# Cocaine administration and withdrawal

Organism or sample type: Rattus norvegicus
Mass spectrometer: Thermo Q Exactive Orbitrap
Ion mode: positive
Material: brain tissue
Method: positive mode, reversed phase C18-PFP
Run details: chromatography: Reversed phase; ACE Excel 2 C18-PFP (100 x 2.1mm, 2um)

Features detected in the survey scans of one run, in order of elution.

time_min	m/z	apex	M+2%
3.29	888.5	1.8e5	-
3.30	564.3	2.7e5	14
3.30	192.1	2.6e5	-
3.31	96.7	9.5e5	-
3.31	741.1	4.6e5	6
3.31	90.1	3.6e5	-
3.32	638.7	4.6e5	-
3.32	621.7	1.6e5	-
3.32	798.2	6.7e5	-
3.34	753.6	1.7e5	-
3.35	794.7	7.4e5	-
3.35	636.1	4.2e5	-
3.35	753.0	2.2e5	-
3.36	151.2	1.3e6	5
3.40	608.4	2.0e5	11
3.40	837.6	2.0e5	-
3.41	760.0	2.2e5	-
3.43	881.7	1.7e5	-
3.45	470.0	4.7e5	6
3.45	453.4	3.5e5	6
3.45	871.4	2.0e6	-
3.45	697.4	1.2e6	-
3.47	870.5	1.8e5	-
3.47	335.3	2.4e5	-
3.48	732.6	2.1e5	-
3.48	130.2	1.6e5	-
3.49	732.2	1.6e5	-
3.49	377.7	3.4e5	-
3.49	596.9	2.2e5	-
3.49	597.8	1.9e5	14
3.50	182.2	2.6e6	3
3.50	199.0	2.5e6	2
3.50	382.9	3.0e5	-
3.50	204.2	2.7e5	-
3.50	360.2	2.2e5	-
3.50	595.0	1.9e5	-
3.51	198.0	9.9e6	-
3.51	181.2	9.2e6	-
3.51	180.2	1.4e6	-
3.51	203.1	8.8e5	-
3.51	135.2	4.9e5	-
3.51	360.7	4.2e5	-
3.51	167.2	2.6e5	-
3.51	361.7	2.5e5	-
3.51	737.5	2.1e5	-
3.51	766.7	1.7e5	-
3.51	151.2	3.3e5	-
3.51	850.0	2.7e5	-
3.52	588.6	1.9e5	-
3.55	357.2	2.6e5	-
3.55	631.1	2.6e5	-
3.56	631.3	2.0e5	-
3.60	764.8	6.9e5	-
3.60	806.9	2.2e5	-
3.61	807.4	4.8e5	-
3.62	379.3	2.4e5	15
3.62	853.2	1.7e5	-
3.63	920.9	3.2e5	-
3.63	921.5	1.7e5	-
3.68	401.3	3.4e5	6
3.72	280.3	1.7e5	-
3.74	150.1	6.4e6	-
3.74	151.2	1.5e6	-
3.74	298.9	6.1e5	-
3.74	182.0	4.3e5	-
3.74	167.0	4.3e5	-
3.74	300.0	2.8e5	-
3.74	423.4	2.2e5	-
3.74	298.1	1.6e5	-
3.75	378.0	1.6e5	-
3.76	916.8	1.6e6	-
3.76	180.1	6.3e5	-
3.77	163.1	2.3e5	-
3.79	445.3	2.7e5	-
3.81	849.1	1.2e6	-
3.81	884.0	3.5e5	-
3.81	848.7	7.4e5	-
3.81	883.5	5.5e5	-
3.81	887.9	2.6e5	-
3.81	899.5	1.9e5	-
3.81	898.7	1.7e5	-
3.82	897.3	2.8e5	-
3.82	243.2	4.2e5	7
3.83	171.2	1.9e6	-
3.84	467.4	3.1e5	-
3.89	489.5	3.4e5	-
3.89	319.0	6.3e5	-
3.89	603.0	4.7e5	-
3.89	301.2	4.7e5	-
3.89	603.9	4.5e5	22
3.89	302.1	3.7e5	-
3.89	320.0	2.6e5	11
3.89	300.3	1.8e5	-
3.90	318.1	1.8e5	-
3.91	196.0	3.1e5	-
3.93	511.5	3.3e5	-
3.97	533.4	2.1e5	-
3.98	887.0	2.4e5	-
4.01	555.4	2.0e5	-
4.03	366.3	1.8e6	4
4.05	577.5	2.1e5	-
4.08	599.5	1.9e5	13
4.13	139.2	2.0e6	-
4.13	212.1	4.6e5	-
4.13	195.2	2.1e5	-
4.13	213.1	1.7e5	-
4.13	840.7	3.5e5	-
4.13	845.8	1.9e5	-
4.14	908.7	1.7e6	-
4.14	846.2	4.9e5	-
4.14	841.3	4.1e5	-
4.14	914.1	2.9e5	-
4.14	916.3	2.0e5	23
4.15	908.3	8.9e5	-
4.15	913.7	2.8e5	-
4.15	915.8	2.7e5	-
4.15	981.2	1.6e5	-
4.16	982.3	1.7e5	-
4.16	879.3	1.6e5	-
4.16	989.1	1.6e5	25
4.17	873.6	2.2e5	-
4.20	464.5	2.1e5	-
4.20	942.7	1.7e5	-
4.21	872.1	2.0e5	-
4.21	811.3	1.8e5	-
4.22	806.0	2.3e5	-
4.24	870.6	3.4e5	24
4.24	864.7	2.9e5	-
4.24	932.8	2.0e6	-
4.24	938.0	2.6e5	-
4.24	869.9	2.5e5	-
4.24	950.2	1.7e5	23
4.24	931.8	1.7e5	-
4.25	940.0	2.7e5	-
4.25	493.9	2.4e5	-
4.25	937.3	1.7e5	-
4.30	523.2	2.0e5	-
4.32	537.9	3.0e5	-
4.32	198.1	2.1e5	-
4.33	161.1	2.0e5	-
4.34	552.6	2.5e5	-
4.36	865.6	2.3e5	-
4.38	581.9	2.0e5	-
4.40	596.6	1.9e5	12
4.42	611.2	1.6e5	-
4.50	866.2	1.6e5	-
4.50	865.4	1.6e5	-
4.51	242.0	2.0e6	6
4.51	225.2	1.2e6	-
4.51	465.4	1.9e5	12
4.52	255.9	2.3e5	-
4.52	256.8	1.9e5	-
4.52	540.1	1.6e5	-
4.53	226.1	1.3e6	-
4.53	227.1	4.6e5	-
4.53	209.2	3.9e5	-
4.53	199.2	3.0e5	-
4.56	573.1	2.1e5	29
4.58	595.1	1.8e5	-
4.63	254.2	1.6e5	-
4.65	223.1	2.6e5	-
4.65	532.6	1.7e5	-
4.65	541.4	1.7e5	-
4.68	567.8	1.6e5	-
4.69	576.7	1.8e5	-
4.69	585.4	1.6e5	-
4.70	594.3	2.5e5	-
4.72	603.1	1.9e5	-
4.72	612.0	1.6e5	-
4.73	256.0	7.4e5	6
4.73	239.2	2.8e5	-
4.73	620.6	1.7e5	-
4.74	629.4	1.8e5	-
4.74	527.5	1.6e5	-
4.75	542.7	1.6e5	26
4.76	158.2	8.3e5	-
4.77	396.1	2.9e5	-
4.81	279.1	3.0e5	-
4.88	225.2	5.9e5	-
4.90	186.2	2.0e5	-
4.98	209.2	6.3e5	-
4.99	179.2	8.1e5	-
5.00	468.1	4.2e5	7
5.07	330.1	3.6e5	-
5.07	335.2	1.7e5	-
5.08	234.0	2.3e5	-
5.08	217.1	2.1e5	-
5.08	306.2	6.1e6	3
5.08	289.1	9.9e5	-
5.08	311.3	3.8e5	-
5.09	288.4	2.2e5	-
5.10	400.4	2.0e5	-
5.11	262.0	5.6e5	-
5.11	540.2	3.4e5	14
5.11	245.2	2.9e5	-
5.12	342.0	2.1e5	-
5.12	426.4	1.8e5	-
5.12	164.9	1.7e5	-
5.13	246.1	5.0e5	-
5.13	277.9	4.6e5	-
